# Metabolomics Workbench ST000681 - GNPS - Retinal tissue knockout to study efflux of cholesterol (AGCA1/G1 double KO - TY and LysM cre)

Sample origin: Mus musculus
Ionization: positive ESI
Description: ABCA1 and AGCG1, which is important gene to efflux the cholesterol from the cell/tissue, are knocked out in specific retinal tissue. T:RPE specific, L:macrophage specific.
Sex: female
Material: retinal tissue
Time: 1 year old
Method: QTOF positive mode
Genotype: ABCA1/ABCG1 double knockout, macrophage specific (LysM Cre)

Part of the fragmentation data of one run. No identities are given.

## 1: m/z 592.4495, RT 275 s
417.1602 100;
592.4534 48;
335.1776 34;
361.0970 21;
279.1145 14;
271.2055 10;
223.0523 9;
305.0357 9;
419.1666 8;
215.1439 7;
477.3780 5;
475.2297 4;
419.3179 3;
241.0615 3;
243.1747 3;
213.1653 2;
477.2211 2;
159.0824 2

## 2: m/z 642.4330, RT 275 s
621.3118 100;
509.1866 88;
453.1254 42;
223.0530 31;
565.2485 27;
279.1156 24;
625.4056 14;
433.1532 12;
397.0592 12;
271.2068 11;
625.3211 10;
335.1796 9;
642.4340 7;
215.1430 6;
241.0625 5;
119.0868 5;
297.1259 4;
377.0934 3;
321.0327 2;
213.1640 2;
159.0810 2

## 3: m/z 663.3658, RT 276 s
621.3087 100;
509.1829 81;
625.4124 30;
453.1247 29;
625.3239 27;
565.2484 21;
642.4390 15;
223.0531 12;
279.1138 11;
397.0603 9;
433.1525 7;
335.1759 6;
271.2090 5;
505.3492 4;
513.1932 4;
385.2901 3;
642.3301 3;
377.0886 3;
569.2579 3;
239.2387 2;
119.0877 2;
297.1274 2

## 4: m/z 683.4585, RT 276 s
623.3162 100;
621.3087 53;
509.1811 37;
622.3137 18;
683.4615 17;
625.4112 16;
625.3202 13;
453.1240 12;
565.2491 12;
567.2559 11;
511.1916 10;
642.4376 8;
510.1801 6;
663.3659 5;
566.2495 5;
279.1203 4;
223.0509 4;
433.1563 3;
663.4659 3;
397.0572 3;
59.0630 3;
335.1793 3

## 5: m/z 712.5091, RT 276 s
623.3194 100;
621.3096 41;
509.1862 22;
622.3123 19;
511.1902 17;
567.2544 16;
683.3775 14;
683.4720 13;
510.1866 11;
565.2511 10;
625.4106 9;
453.1213 9;
625.3159 5;
566.2598 5;
336.1794 4;
335.1767 4;
642.4462 3;
223.0529 3;
271.2056 3;
397.0631 3;
279.1180 3;
337.1796 3

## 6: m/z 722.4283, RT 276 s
722.4290 100;
621.3114 46;
102.1288 18;
623.3187 14;
509.1866 5;
565.2465 4;
622.3159 2;
683.4614 2;
567.2563 2;
712.4210 2;
453.1276 2;
511.1930 2;
510.1913 2;
683.3824 1;
101.1077 1;
625.4156 1;
625.3190 1

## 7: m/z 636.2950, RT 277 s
565.2471 100;
509.1862 99;
453.1259 27;
223.0520 23;
279.1147 13;
397.0607 7;
335.1777 7;
271.2069 5;
241.0660 4;
215.1467 3;
297.1294 3

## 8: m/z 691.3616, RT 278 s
509.1833 100;
565.2459 99;
691.3651 59;
71.0627 25;
453.1237 19;
223.0520 12;
279.1153 8;
397.0592 5;
241.0628 3;
297.1225 3;
569.2437 2;
271.2032 2

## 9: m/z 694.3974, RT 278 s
694.3999 100;
579.5351 32;
691.3640 18;
565.2478 14;
509.1857 14;
74.0985 13;
453.1262 4;
621.3102 3;
407.2559 1;
223.0532 1;
279.1143 1;
691.5100 1;
397.0654 1;
622.3109 1

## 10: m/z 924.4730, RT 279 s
924.4761 100;
694.3999 87;
750.5113 52;
385.2739 39;
361.2740 34;
579.5344 29;
860.5329 22;
837.4403 21;
860.6709 10;
621.3087 10;
825.5095 9;
647.5048 9;
691.3555 7;
750.4080 7;
843.5305 6;
240.1307 6;
565.2452 5;
509.2007 5;
184.0719 4;
860.4597 3;
691.3895 3;
694.5230 3

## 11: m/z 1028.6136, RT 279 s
621.3092 100;
638.3361 48;
924.4760 16;
1028.6125 14;
565.2417 8;
694.4013 6;
750.5054 4;
837.4387 4;
509.1874 4;
391.2842 3

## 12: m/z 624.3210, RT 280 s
624.3165 100;
512.1920 18;
568.2529 14;
511.1893 10;
455.1294 5;
456.1303 4;
567.2482 4;
224.0542 3;
337.1798 3;
223.0510 3;
510.1900 3;
281.1210 2;
280.1172 2;
336.1773 2;
272.2076 2;
225.0548 2;
279.1145 1;
338.1798 1;
454.1257 1;
273.2079 1;
435.1618 1;
271.2038 1

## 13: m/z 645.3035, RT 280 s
509.1840 100;
621.3093 55;
453.1211 54;
645.2991 27;
565.2471 25;
279.1136 21;
223.0511 20;
397.0593 16;
271.2051 13;
335.1766 13;
433.1537 12;
297.1243 7;
215.1423 7;
241.0619 6;
377.0881 4;
243.1740 4;
321.0239 4;
213.1635 3;
159.0793 2;
205.0408 2;
175.0153 2

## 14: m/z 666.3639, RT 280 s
659.2667 100;
645.2957 42;
666.3691 42;
621.3090 38;
509.1828 32;
453.1235 13;
565.2449 7

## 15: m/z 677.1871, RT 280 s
659.2632 100;
621.3040 63;
666.3666 60;
645.2950 31;
509.1831 26;
453.1212 10;
565.2448 8;
335.1805 2;
279.1156 2

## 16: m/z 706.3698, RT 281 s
695.5008 100;
679.3621 76;
695.4009 21;
580.5309 6;
689.3442 3;
86.0716 2

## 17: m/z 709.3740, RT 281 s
88.1135 100;
695.5037 90;
679.3636 69;
89.1165 23;
695.3985 16;
621.3052 16;
706.3746 10;
580.5395 8;
707.1560 5;
89.0724 4

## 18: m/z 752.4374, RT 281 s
709.4159 100;
132.1385 31;
752.4382 18;
695.5045 5;
621.3141 3;
749.3947 2

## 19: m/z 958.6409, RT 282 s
709.4169 100;
621.3073 41;
958.6347 34;
752.4352 21;
132.1376 15;
338.3444 11;
695.5017 5;
749.3977 4;
679.3622 3;
565.2507 3;
509.1806 2

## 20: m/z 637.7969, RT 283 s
621.3094 100;
565.2466 65;
509.1844 64;
453.1227 23;
335.1780 21;
279.1153 14;
271.2067 13;
223.0524 10;
397.0609 6;
215.1440 5;
622.9407 5;
622.7486 4;
433.1548 4;
619.3340 3;
623.3190 3;
622.3549 3;
241.1962 3;
243.1753 3;
297.1266 3;
623.1332 2;
241.0635 2;
213.1644 2

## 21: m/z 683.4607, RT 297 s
683.4652 100;
458.4215 45;
639.4269 40;
625.4126 37;
656.5398 20;
642.4392 18;
656.4478 17;
59.0634 11;
623.3136 7;
505.3510 5;
325.3181 4;
642.5370 4;
385.2981 2;
467.3784 2;
610.2770 2;
623.3500 2;
383.2454 2;
656.3351 2;
511.1991 2;
371.2840 1;
283.2677 1;
433.3339 1

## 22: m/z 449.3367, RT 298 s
413.2677 100;
59.0634 60;
354.3734 44;
449.3360 31;
301.1421 21;
284.2959 4

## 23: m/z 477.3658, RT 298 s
413.2664 100;
455.3110 52;
354.3759 39;
449.3365 34;
59.0635 17;
301.1450 16;
414.2755 9;
284.2946 4;
449.3718 4;
411.9653 3

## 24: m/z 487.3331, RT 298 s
413.2659 100;
455.3171 52;
449.3402 46;
354.3727 36;
301.1431 16;
414.2770 12;
477.3696 6;
431.2550 6;
477.3882 6;
477.4097 5;
449.2928 5;
477.3103 3;
477.2369 3;
59.0620 3;
149.0244 3

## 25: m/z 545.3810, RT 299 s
413.2643 100;
455.3187 48;
449.3441 41;
354.3791 40;
545.3873 27;
477.3829 24;
431.2696 17;
487.3505 16;
301.1402 16;
319.1423 8;
487.3978 8;
414.2714 6;
375.2015 6;
375.2209 6;
284.3005 5;
59.0634 5;
414.2459 4;
413.4161 4;
477.3011 3;
477.4575 3;
413.4296 3;
301.1656 2

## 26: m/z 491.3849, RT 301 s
149.0228 100;
59.0624 97;
391.2863 69;
445.3747 37;
279.1532 12;
425.3283 11;
445.3371 11;
445.2468 10;
425.2274 10;
167.0341 9;
425.3440 9;
151.0716 8;
445.2820 8;
425.2863 7;
279.1775 6;
139.0764 6;
445.4069 5;
101.1057 5;
474.2926 4;
203.1317 4;
366.3685 4;
289.2885 3

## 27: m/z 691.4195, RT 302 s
413.2633 100;
301.1392 43;
391.2841 42;
491.3868 29;
149.0226 22;
445.3723 16;
445.2383 7;
425.3328 6;
366.2656 6;
445.2786 4;
445.3298 4;
491.3065 4;
417.3535 4;
279.1584 4;
425.2953 3;
491.2683 3;
474.3449 3;
491.4208 3;
491.4514 3;
71.0606 2;
167.0412 2

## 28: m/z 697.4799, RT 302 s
413.2636 100;
301.1414 39;
691.4193 32;
638.4501 14;
391.2863 14;
491.3867 14;
514.4661 12;
149.0252 5;
425.3402 5;
445.3663 5;
445.3896 4;
279.1575 3;
475.2878 3;
691.4739 3;
491.4330 3;
691.5670 3;
445.2744 3;
691.5134 3;
146.9836 3;
474.3123 2;
445.3342 2

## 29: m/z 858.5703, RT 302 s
858.5645 100;
673.5170 33;
697.5198 13;
413.2646 5;
59.0630 3;
691.4107 2;
638.4491 2;
514.4587 1;
301.1420 1;
491.3917 1;
391.2816 1

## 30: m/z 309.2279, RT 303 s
151.0279 100;
150.0266 86;
149.0234 79;
281.1664 17;
207.0924 16;
251.1832 8;
206.0911 6;
281.2070 6;
121.0280 4;
122.0282 3;
205.0830 3;
153.1340 3;
123.0328 3;
251.1045 2;
251.0497 2

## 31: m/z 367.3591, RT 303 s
88.1133 100;
150.0281 47;
151.0289 44;
89.1169 36;
149.0246 33;
281.1649 11;
207.0857 9;
309.2281 7;
206.0926 5;
251.1255 4;
309.1328 4;
281.1410 4;
89.0716 3;
251.1517 3;
251.1810 3;
335.3256 3;
322.2995 3;
163.0332 3;
59.0618 3;
285.3055 2;
281.2150 2;
279.1023 2

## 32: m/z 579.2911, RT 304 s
301.1406 100;
478.3885 50;
579.2967 13;
367.3608 12;
464.3769 7;
367.2583 5;
149.0235 5;
418.1484 4;
478.4660 4;
367.3840 3;
251.1817 3;
167.9950 3;
464.4119 2;
205.0830 2;
478.2374 2

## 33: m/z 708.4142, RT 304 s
675.5422 100;
708.4163 90;
184.0730 50;
88.1130 24;
301.1426 22;
675.4297 7;
478.3910 7;
579.3066 2

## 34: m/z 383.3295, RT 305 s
383.3327 100;
350.3408 85;
301.1389 29;
333.3112 7;
350.2690 6;
154.1246 4;
151.0935 3;
267.1768 2;
115.0753 2;
231.1657 2;
135.1170 2;
350.2163 2;
350.2374 2;
350.3061 2;
348.2513 2;
325.2887 2;
59.0649 2;
87.0472 2;
59.0597 2

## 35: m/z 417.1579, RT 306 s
383.3329 100;
350.3436 48;
301.1418 30;
383.2676 6;
223.0508 3;
157.0971 3;
382.1141 3;
271.2072 3;
139.1223 2

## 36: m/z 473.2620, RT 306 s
383.3325 100;
350.3424 60;
301.1416 32;
417.1599 26;
473.2676 24;
59.0635 21;
417.2530 10;
383.3619 6;
147.1176 6;
417.3225 4;
417.3730 4;
383.2020 4;
383.2735 4;
305.0329 3;
157.1018 3;
417.2773 3;
400.3601 3;
359.1862 3;
279.1151 3;
342.3593 3;
147.0165 2;
228.9970 2

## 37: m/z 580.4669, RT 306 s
383.3316 100;
301.1451 56;
350.3408 54;
302.1486 40;
417.1600 32;
580.4586 17;
473.3610 14;
473.2823 13;
473.2630 13;
59.0623 12;
417.2375 12;
133.0674 9;
361.1043 8;
417.3787 6;
456.4080 6;
383.2052 5;
417.2601 5;
383.2584 4;
335.1765 4;
281.2432 3;
365.2758 3;
223.0529 3

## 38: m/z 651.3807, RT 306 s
621.3100 100;
509.1856 30;
565.2489 20;
453.1249 9;
279.1143 7;
383.3259 7;
223.0528 7;
335.1796 6;
651.3869 6;
271.2059 6;
301.1432 5;
302.1495 4;
350.3389 4;
580.5250 4;
473.2638 3;
621.4010 3;
215.1407 2;
580.4774 2;
397.0585 2;
417.1555 2

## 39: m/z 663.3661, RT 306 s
621.3071 100;
509.1852 28;
565.2443 18;
663.3700 9;
453.1263 8;
651.3889 7;
59.0636 6;
580.5378 5;
279.1149 5;
223.0508 5;
383.3359 4;
417.1545 4;
651.5321 4;
301.1395 4;
651.4949 4;
335.1703 3;
350.3396 3;
302.1445 2;
621.3814 2;
363.1707 2;
621.4467 2;
335.1846 2

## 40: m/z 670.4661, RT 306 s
621.3114 100;
509.1852 31;
663.4767 19;
565.2485 18;
663.3641 16;
453.1176 12;
653.4469 11;
653.4824 9;
663.4396 8;
119.0859 8;
385.2877 7;
651.5252 7;
580.5358 6;
335.1818 6;
519.3777 6;
651.4780 5;
663.5249 5;
621.4190 5;
383.3295 5;
350.3437 5;
651.3969 5;
651.5906 5

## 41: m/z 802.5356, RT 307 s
621.3105 100;
802.5324 81;
509.1912 32;
184.0732 24;
653.4648 22;
565.2462 22;
670.4944 17;
663.4706 16;
670.5483 15;
453.1205 11;
663.3707 11;
580.4803 9;
651.5207 9;
663.3947 7;
663.5051 6;
670.4531 6;
417.1726 6;
621.4781 5;
501.3618 5;
651.3894 5;
653.5093 5;
335.1763 5

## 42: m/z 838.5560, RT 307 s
802.5413 100;
621.3086 66;
838.5557 34;
184.0735 27;
663.4609 25;
339.2894 21;
385.2740 19;
509.1794 12;
653.4702 12;
663.3602 11;
565.2453 10;
670.4850 7;
821.5506 7;
453.1288 7;
653.4308 6;
802.6475 6;
651.3813 6;
565.2759 5;
501.3596 5;
271.2085 5;
821.5214 5;
383.3338 4

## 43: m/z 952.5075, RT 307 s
930.5264 100;
952.5093 35;
745.5104 19;
865.4744 6;
843.4960 4;
207.9980 4;
723.5322 3;
802.5358 3

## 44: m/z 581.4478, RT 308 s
340.3588 100;
433.3288 51;
353.3617 46;
149.0229 39;
59.0618 8;
302.1392 7;
275.1585 6;
289.1826 6;
293.1777 6;
416.2237 5;
433.3811 5;
301.1471 5;
433.2711 4;
340.3113 4;
564.4348 3;
353.2450 3;
88.1145 3;
303.1492 3;
433.2403 3;
564.4134 2;
353.3143 2

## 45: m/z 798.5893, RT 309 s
701.5616 100;
184.0731 23;
391.2845 21;
710.5146 13;
678.5032 8;
798.5848 8;
710.4291 6;
149.0243 5

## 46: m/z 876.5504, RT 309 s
852.5565 100;
876.5558 50;
599.5032 48;
184.0732 17;
859.5347 10;
701.5572 5;
313.2743 3

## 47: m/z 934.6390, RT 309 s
599.5046 100;
876.5568 94;
852.5569 87;
934.6402 29;
859.5436 13;
184.0731 13;
313.2755 7;
749.4269 5;
701.5633 3;
693.3643 2;
693.4838 2

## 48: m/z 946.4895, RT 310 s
876.5522 100;
599.5037 80;
852.5579 73;
946.4926 52;
934.6395 41;
531.2149 22;
859.5388 10;
749.4314 10;
859.4595 9;
693.3653 8;
184.0737 4;
637.2975 3;
581.2262 3;
675.3558 3;
731.4183 3;
527.2984 3;
313.2726 2;
693.4869 2;
805.4900 2;
471.2383 2

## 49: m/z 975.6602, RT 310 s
975.6625 100;
876.5490 77;
946.4890 76;
599.5032 59;
852.5521 56;
531.2153 45;
934.6387 36;
859.4543 13;
859.5289 6;
749.4358 6;
859.4971 4;
693.3650 4;
59.0630 4;
527.2950 3;
946.7516 3;
946.6066 2;
731.4140 2;
637.3062 2;
946.6557 2;
581.2501 2

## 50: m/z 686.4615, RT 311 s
391.2856 100;
149.0226 64;
165.0893 53;
279.1591 44;
463.3771 44;
498.4063 17;
498.3532 16;
205.0858 15;
211.0973 14;
470.3305 12;
453.3124 12;
167.0336 11;
337.3264 11;
498.3218 9;
337.2172 8;
470.2844 8;
193.0843 7;
470.3570 6;
59.0616 5;
113.1386 5;
498.1617 5;
133.0817 4

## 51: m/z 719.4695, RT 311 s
700.4836 100;
391.2827 79;
219.1736 51;
279.1605 35;
702.4518 29;
463.3785 20;
149.0230 18;
641.4195 14;
184.0721 14;
686.5396 12;
498.3484 11;
686.4705 10;
719.4799 9;
470.3376 9;
165.0900 8;
497.2855 7;
205.0896 7;
700.4248 7;
498.4176 7;
211.0975 7;
337.2144 7;
441.3048 6

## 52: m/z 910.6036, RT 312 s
725.5398 100;
852.5510 24;
723.5364 18;
724.5379 16;
623.5021 14;
900.5621 7;
760.5854 5;
883.5336 2;
184.0729 2

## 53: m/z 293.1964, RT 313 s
149.0235 100;
151.0281 48;
150.0276 36;
207.0936 7;
281.1648 5;
206.0873 5;
219.0621 3;
205.0868 3;
279.1594 3;
122.0323 2

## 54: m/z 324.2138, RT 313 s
149.0233 100;
151.0283 49;
150.0282 44;
205.0867 15;
289.2040 13;
207.0923 11;
279.1597 10;
281.1642 10;
237.1064 8;
59.0515 7;
115.0755 7;
173.1210 7;
206.0983 5;
87.0443 5;
293.1683 5;
293.2118 5;
289.1622 5;
281.1935 5;
101.0627 4;
203.1277 4;
131.0696 4;
307.1751 4

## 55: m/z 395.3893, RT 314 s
366.2633 100;
324.3248 79;
149.0251 48;
151.0298 34;
366.3637 23;
395.3871 23;
324.2471 22;
324.1907 16;
324.2172 16;
150.0259 15;
284.2882 13;
281.1745 13;
366.1975 12;
205.0869 12;
307.2210 11;
293.2158 9;
289.1984 9;
279.0997 9;
279.0860 9;
175.1317 7;
209.0770 7;
238.1490 7

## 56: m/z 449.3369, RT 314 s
59.0633 100;
449.3397 31;
412.3785 11;
412.2940 6;
366.2619 6;
324.3280 4;
395.3864 4;
395.2594 3;
412.4272 2;
366.2770 2

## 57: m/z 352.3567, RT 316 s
352.3554 100;
219.1752 16;
74.0978 13;
335.1208 7;
335.1358 6;
335.2010 4;
203.1439 3;
173.0887 3;
149.0266 3;
59.0624 2;
115.0767 2;
335.2886 2;
127.0848 2;
86.1002 2;
175.1448 2;
84.0766 2;
335.2319 1;
177.0417 1;
317.1490 1;
87.0482 1;
202.1189 1;
335.1648 1

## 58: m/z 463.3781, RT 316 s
149.0236 100;
391.2835 56;
203.1274 42;
427.3785 31;
279.1580 15;
315.2552 12;
167.0330 8;
463.3725 8;
139.1124 6;
444.4037 6;
352.3532 5;
165.0922 3;
338.3368 3;
301.1292 3;
444.3531 3;
352.3696 3;
167.1079 2

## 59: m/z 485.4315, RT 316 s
149.0231 100;
391.2827 91;
427.3830 78;
203.1264 72;
59.0635 61;
315.2549 30;
444.4031 25;
279.1676 22;
463.4072 19;
165.0926 18;
463.3778 17;
167.0349 17;
352.3556 16;
485.4366 15;
463.3627 13;
391.3116 13;
139.1135 9;
338.3570 7;
468.4310 7;
444.3073 7;
463.2979 6;
418.3667 6

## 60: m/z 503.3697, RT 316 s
503.3688 100;
391.2871 86;
149.0236 73;
427.3828 63;
203.1274 47;
463.3526 40;
463.3868 35;
485.4441 33;
485.3257 28;
485.4177 23;
485.3683 17;
279.1711 13;
315.2509 13;
165.0887 12;
352.3525 12;
352.3774 12;
444.3287 11;
279.1566 10;
59.0669 10;
209.0779 8;
167.0316 8;
485.2787 5

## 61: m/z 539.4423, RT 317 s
523.2619 100;
159.0810 49;
503.3672 41;
391.2861 18;
59.0632 16;
159.0188 11;
215.0828 10;
485.4385 9;
253.1226 8;
131.0854 8;
523.3532 7;
203.1305 7;
427.3746 7;
463.3826 6;
463.2958 6;
523.4614 5;
522.4285 5;
315.2506 4;
485.3783 4;
503.4314 3;
522.4553 3;
485.3216 3

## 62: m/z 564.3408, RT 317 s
523.2601 100;
159.0807 26;
564.3404 26;
539.4385 23;
219.1723 19;
503.3686 15;
391.2853 13;
215.0857 9;
539.4647 9;
522.4293 9;
346.1704 8;
503.3476 7;
503.3937 7;
159.0201 7;
252.1259 7;
427.3785 7;
463.3722 6;
523.3681 5;
352.3714 5;
163.1139 5;
523.4356 5;
522.4083 5

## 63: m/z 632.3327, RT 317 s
523.2606 100;
564.3493 51;
503.3731 41;
219.1751 40;
539.4498 22;
346.1747 20;
260.1680 20;
564.4254 19;
163.1102 18;
463.3926 13;
159.0812 13;
427.3787 12;
215.0830 9;
503.4037 9;
539.4069 8;
413.3346 8;
391.2878 8;
564.6008 7;
539.3498 6;
203.1307 6;
315.2657 6;
253.1272 6
